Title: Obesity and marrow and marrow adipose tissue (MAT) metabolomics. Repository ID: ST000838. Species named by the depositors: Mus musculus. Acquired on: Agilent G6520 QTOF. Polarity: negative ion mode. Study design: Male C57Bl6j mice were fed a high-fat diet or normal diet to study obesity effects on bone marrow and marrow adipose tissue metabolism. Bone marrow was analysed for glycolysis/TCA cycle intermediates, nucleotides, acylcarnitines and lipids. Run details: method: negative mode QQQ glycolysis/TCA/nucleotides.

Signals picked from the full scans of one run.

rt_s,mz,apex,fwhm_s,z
1713,511.3,2.8e2,23,-
1713,390.3,2.7e2,8,-
1714,381.0,5.9e2,6,-
1714,357.0,3.9e2,13,-
1714,661.4,3.3e2,6,-
1714,445.2,3.2e2,7,-
1715,697.4,3.7e2,23,-
1715,578.8,3.1e2,6,-
1717,59.0,8.0e2,14,-
1717,251.0,4.4e2,19,-
1717,546.3,3.0e2,12,-
1717,389.0,2.7e2,12,-
1718,253.0,6.1e2,39,-
1718,514.3,4.1e2,13,-
1718,435.1,3.5e2,8,-
1718,289.1,3.3e2,20,-
1719,403.0,5.7e2,38,-
1719,235.9,4.7e2,87,-
1719,171.1,4.4e2,6,-
1719,490.8,3.8e2,15,-
1721,331.1,4.2e2,19,-
1721,727.4,3.5e2,11,-
1723,119.0,7.6e2,51,-
1723,332.0,3.5e2,17,-
1723,275.1,3.3e2,16,-
1724,274.1,7.9e2,118,-
1725,212.9,4.6e2,17,-
1725,664.3,2.7e2,17,-
1726,329.1,4.9e2,21,-
1727,339.1,6.1e2,9,-
1727,381.0,5.7e2,11,-
1727,261.0,4.7e2,12,-
1727,316.0,4.0e2,35,-
1727,516.3,3.7e2,18,-
1727,445.2,3.7e2,9,-
1727,136.9,3.7e2,30,-
1728,345.1,6.4e2,12,-
1730,519.3,3.4e2,16,-
1731,279.2,8.1e2,52,-
1731,257.9,6.7e2,27,-
1731,231.0,4.3e2,9,-
1731,661.4,3.7e2,19,-
1732,511.3,2.7e2,9,-
1733,251.0,6.0e2,17,-
1733,727.4,3.8e2,9,-
1733,477.3,3.8e2,12,-
1733,471.3,3.8e2,12,-
1733,460.2,3.5e2,15,-
1734,381.0,5.7e2,9,-
1734,464.3,3.5e2,7,-
1734,545.3,3.0e2,18,-
1734,448.3,2.6e2,10,-
1735,372.1,3.6e2,6,-
1735,490.8,2.7e2,14,-
1736,119.0,8.6e2,27,-
1736,231.0,6.9e2,11,-
1736,214.9,5.1e2,17,-
1736,261.0,4.0e2,15,-
1736,269.9,3.8e2,23,-
1737,112.1,5.9e2,9,-
1737,131.0,5.4e2,63,-
1737,368.9,5.0e2,14,-
1738,169.0,7.9e2,21,-
1738,341.0,4.3e2,84,-
1738,177.0,3.0e2,7,-
1738,699.4,2.9e2,8,-
1739,339.2,3.4e2,17,-
1740,501.3,8.7e2,96,-
1740,297.2,5.8e2,44,-
1740,261.0,4.9e2,13,-
1740,332.9,4.4e2,23,-
1740,171.1,3.2e2,24,-
1741,504.3,6.1e2,88,-
1741,422.2,4.7e2,20,-
1741,434.3,4.3e2,34,-
1741,171.1,3.9e2,9,-
1742,360.1,3.2e2,11,-
1742,449.3,3.1e2,15,-
1743,544.3,3.0e2,14,-
1744,345.1,6.4e2,12,-
1744,293.2,4.7e2,23,-
1744,289.1,3.6e2,17,-
1745,231.0,6.6e2,5,-
1745,326.0,4.9e2,238,-
1745,249.1,3.9e2,7,-
1746,309.1,4.9e2,124,-
1746,347.1,4.1e2,21,-
1746,511.3,3.6e2,10,-
1747,546.3,3.4e2,11,-
1747,282.3,3.3e2,18,-
1748,331.1,5.2e2,20,-
1748,171.1,3.5e2,9,-
1748,389.0,2.6e2,13,-
1749,290.9,8.5e2,169,-
1749,211.9,5.3e2,36,-
1749,543.3,3.6e2,8,-
1749,59.0,3.1e2,5,-
1750,381.0,8.1e2,8,-
1750,231.0,6.0e2,5,-
1750,418.2,4.6e2,19,-
